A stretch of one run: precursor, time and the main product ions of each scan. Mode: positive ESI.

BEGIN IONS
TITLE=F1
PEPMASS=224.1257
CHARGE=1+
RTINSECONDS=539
224.1272 100
192.1074 34
177.9638 17
163.9765 13
145.9663 12
149.9609 7
177.9944 6
105.9350 6
195.9724 6
90.9477 6
84.9593 5
191.9800 4
167.9713 4
191.1046 4
END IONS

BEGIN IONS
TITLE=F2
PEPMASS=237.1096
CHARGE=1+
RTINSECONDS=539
222.9740 100
237.1066 97
192.9638 71
204.9624 36
206.9803 27
208.9610 25
190.9947 23
174.9536 19
177.0892 18
205.0093 16
84.9588 12
218.9776 11
90.9758 8
223.9709 8
END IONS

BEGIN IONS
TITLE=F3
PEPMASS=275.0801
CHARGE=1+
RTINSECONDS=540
261.0438 100
229.0925 26
247.1023 19
243.0327 14
187.0046 9
73.0647 9
225.0212 9
211.0813 7
262.0484 6
215.0595 5
233.0699 5
242.9312 4
243.1063 4
84.9599 3
END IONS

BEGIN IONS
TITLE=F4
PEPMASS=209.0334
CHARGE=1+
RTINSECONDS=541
84.9596 100
163.0007 34
102.9701 16
144.9905 11
98.9865 7
177.0115 4
120.9807 4
181.0066 4
116.9999 4
149.0122 3
135.0074 3
101.9864 2
191.1055 2
100.9589 2
END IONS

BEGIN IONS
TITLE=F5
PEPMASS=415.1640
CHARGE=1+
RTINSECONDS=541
245.0694 100
415.1631 61
263.0798 46
227.0589 44
209.0484 9
259.0846 5
171.0327 3
246.0720 3
277.0925 2
189.0436 2
153.0233 1
397.1543 1
END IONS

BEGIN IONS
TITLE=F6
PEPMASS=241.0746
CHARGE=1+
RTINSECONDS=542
227.0608 100
183.9122 75
201.9225 48
227.9383 35
181.0470 26
171.0329 23
209.0481 21
219.9331 19
189.0429 18
229.9188 13
203.9386 12
226.9519 11
209.1162 10
159.0657 8
END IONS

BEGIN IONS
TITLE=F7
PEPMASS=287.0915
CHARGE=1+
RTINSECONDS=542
245.0694 100
227.0578 54
263.0797 49
273.0367 12
84.9595 12
209.0489 11
240.9338 9
171.0329 8
241.0766 8
259.0863 7
255.0961 7
277.0941 6
241.9317 5
272.9688 4
END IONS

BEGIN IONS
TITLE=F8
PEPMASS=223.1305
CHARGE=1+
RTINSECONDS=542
191.1042 100
223.1325 90
177.9642 20
84.9598 16
163.9768 14
145.9660 9
149.9609 8
191.0240 6
162.9960 6
177.9956 6
90.9478 5
163.0299 5
195.9763 4
105.9348 4
END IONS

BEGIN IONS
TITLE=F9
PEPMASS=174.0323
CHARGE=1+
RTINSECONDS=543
160.0140 100
161.0102 42
98.9593 14
159.0148 12
131.9816 11
132.0807 10
114.9640 8
117.9660 8
157.9982 6
145.9978 6
174.0321 6
130.9821 6
116.9660 6
132.9783 5
END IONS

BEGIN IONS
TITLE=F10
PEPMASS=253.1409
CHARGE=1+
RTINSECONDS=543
165.0882 100
98.9839 86
225.0801 67
84.9596 64
238.9924 64
208.9768 62
206.9285 49
224.9368 48
238.9448 41
123.0427 34
243.0218 26
225.0110 26
90.9773 24
220.9795 23
END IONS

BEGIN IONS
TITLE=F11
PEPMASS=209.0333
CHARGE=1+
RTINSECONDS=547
84.9596 100
163.0010 35
102.9702 15
144.9904 12
98.9865 7
177.0095 5
116.9995 4
120.9806 4
181.0073 4
149.0122 3
101.9869 2
100.9581 2
145.9668 1
163.9780 1
END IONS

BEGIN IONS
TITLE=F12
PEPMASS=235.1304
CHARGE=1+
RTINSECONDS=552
235.1321 100
207.0540 28
189.0434 11
163.0274 11
145.0179 4
84.9596 3
119.0017 3
220.9836 3
100.9910 3
179.1071 2
221.9819 2
218.8350 2
225.0630 1
181.0381 1
END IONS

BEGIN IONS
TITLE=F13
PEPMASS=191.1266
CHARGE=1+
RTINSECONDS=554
147.9655 100
132.9588 86
103.9390 66
178.9692 62
165.9758 52
147.0165 51
150.9679 47
160.9622 42
159.0131 39
121.9496 36
135.0441 36
164.9781 35
90.9476 34
72.9371 32
END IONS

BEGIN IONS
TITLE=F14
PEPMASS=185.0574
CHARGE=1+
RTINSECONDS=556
88.9526 100
106.9634 25
120.9789 11
138.9896 10
152.9693 9
104.9479 8
84.9595 7
124.9735 4
134.9584 2
91.9401 2
156.9989 1
139.9425 1
92.9486 1
107.0856 1
END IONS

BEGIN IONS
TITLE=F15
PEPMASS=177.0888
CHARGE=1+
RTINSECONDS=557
84.9596 100
98.9865 14
144.9928 11
163.0026 10
102.9702 9
100.9582 9
116.9979 7
135.0089 3
101.9859 3
162.9595 2
144.9487 2
120.9809 1
118.0867 1
56.9652 1
END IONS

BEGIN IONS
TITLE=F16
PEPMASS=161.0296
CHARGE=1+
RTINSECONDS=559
115.0146 100
129.0304 95
127.0345 42
159.0134 32
132.9583 23
96.9377 23
146.9732 20
133.0251 18
146.9930 17
114.9485 16
113.0190 15
147.0187 11
147.0406 9
119.0186 8
END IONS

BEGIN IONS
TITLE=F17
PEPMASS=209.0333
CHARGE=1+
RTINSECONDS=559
84.9596 100
162.9993 33
102.9702 15
144.9904 11
98.9865 6
177.0112 5
181.0068 5
120.9807 4
117.0001 3
100.9578 2
149.0123 2
145.9657 2
101.9865 2
131.0022 2
END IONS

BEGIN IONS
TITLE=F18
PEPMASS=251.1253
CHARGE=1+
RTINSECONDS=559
206.9798 100
251.1254 75
236.9908 67
188.9692 36
218.9807 34
98.9843 22
205.0117 19
192.9642 16
153.0525 12
123.0416 10
220.9962 9
207.9809 8
241.0235 7
204.9650 7
END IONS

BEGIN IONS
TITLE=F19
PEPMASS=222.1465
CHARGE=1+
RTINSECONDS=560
222.1500 100
191.1047 42
84.9599 26
163.0287 13
191.0230 11
162.9960 9
208.9561 7
175.9717 6
190.0314 5
219.8565 5
172.1126 5
102.9696 5
165.0881 5
END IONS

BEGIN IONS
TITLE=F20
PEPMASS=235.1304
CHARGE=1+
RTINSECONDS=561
235.1306 100
207.0538 57
189.0436 26
163.0280 25
119.0019 10
145.0162 8
84.9595 8
100.9907 8
220.9842 6
179.1076 5
190.9713 5
181.0384 3
189.0083 3
56.9654 3
END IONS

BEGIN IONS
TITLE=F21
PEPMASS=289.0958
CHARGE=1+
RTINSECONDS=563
242.9286 100
84.9595 69
90.9766 52
229.0750 32
275.0780 28
220.9353 26
260.9384 25
247.0833 19
102.9700 15
216.9130 12
224.9192 11
200.9185 10
234.9233 8
256.9474 7
END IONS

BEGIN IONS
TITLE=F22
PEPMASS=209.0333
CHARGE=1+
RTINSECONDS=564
84.9597 100
162.9992 32
102.9702 15
144.9906 12
98.9865 6
177.0098 5
181.0076 4
120.9806 3
116.9976 3
149.0117 3
100.9581 2
101.9863 2
135.0084 2
116.9837 1
END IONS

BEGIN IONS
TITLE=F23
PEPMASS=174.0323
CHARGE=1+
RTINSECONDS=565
160.0139 100
161.0102 37
98.9593 16
159.0149 11
131.9826 9
114.9640 8
132.0811 8
117.9659 7
145.9986 7
157.9983 6
116.9663 6
174.0319 6
160.9641 5
130.9818 5
END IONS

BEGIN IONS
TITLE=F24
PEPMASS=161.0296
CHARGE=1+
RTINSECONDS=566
115.0146 100
129.0303 87
127.0346 42
159.0133 28
132.9583 22
96.9376 20
133.0251 19
146.9738 18
146.9935 16
113.0190 14
114.9482 14
147.0184 10
147.0412 9
119.0191 8
END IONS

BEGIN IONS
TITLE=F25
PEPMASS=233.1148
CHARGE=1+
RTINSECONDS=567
233.1161 100
219.0278 57
205.0093 23
189.0164 20
175.0010 9
201.0187 9
172.9501 8
84.9596 6
171.0069 6
154.9407 5
156.9914 5
182.9013 4
186.9974 4
190.9585 4
END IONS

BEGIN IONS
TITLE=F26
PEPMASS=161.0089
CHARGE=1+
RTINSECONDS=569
115.0146 100
129.0302 87
127.0346 39
159.0131 27
132.9582 24
96.9375 22
133.0249 20
146.9735 16
114.9483 16
113.0190 15
146.9933 15
147.0178 11
147.0412 10
116.9657 7
END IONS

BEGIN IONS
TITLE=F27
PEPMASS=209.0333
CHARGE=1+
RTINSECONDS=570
84.9597 100
162.9989 30
102.9702 15
144.9905 12
98.9864 6
177.0102 5
181.0069 4
117.0001 4
120.9810 3
149.0116 2
100.9583 2
101.9866 2
162.9594 2
145.9668 2
END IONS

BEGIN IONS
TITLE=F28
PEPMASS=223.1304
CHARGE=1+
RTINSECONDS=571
223.1326 100
191.1038 31
177.9640 27
84.9597 26
163.9765 17
145.9658 17
177.9950 10
149.9624 10
191.0241 9
195.9787 9
162.9964 9
105.9351 8
163.0296 8
191.9817 7
END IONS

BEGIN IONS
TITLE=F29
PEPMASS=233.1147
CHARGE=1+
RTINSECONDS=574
233.1139 100
219.0281 62
205.0094 25
189.0170 20
175.0001 10
201.0189 9
172.9520 7
187.0023 5
84.9600 5
186.9641 4
154.9389 4
171.0083 4
182.9037 4
190.9601 3
END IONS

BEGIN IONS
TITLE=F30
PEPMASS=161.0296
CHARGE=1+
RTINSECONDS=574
115.0146 100
129.0303 92
127.0346 41
159.0131 29
132.9580 24
96.9375 23
133.0249 19
146.9741 18
113.0188 16
146.9937 16
114.9481 15
147.0197 12
147.0416 11
119.0191 8
END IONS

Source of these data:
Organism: Mus musculus
Instrument: Q Exactive HF
Study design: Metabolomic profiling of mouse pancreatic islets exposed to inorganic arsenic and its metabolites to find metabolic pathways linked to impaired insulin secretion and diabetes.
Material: pancreatic islets
Study: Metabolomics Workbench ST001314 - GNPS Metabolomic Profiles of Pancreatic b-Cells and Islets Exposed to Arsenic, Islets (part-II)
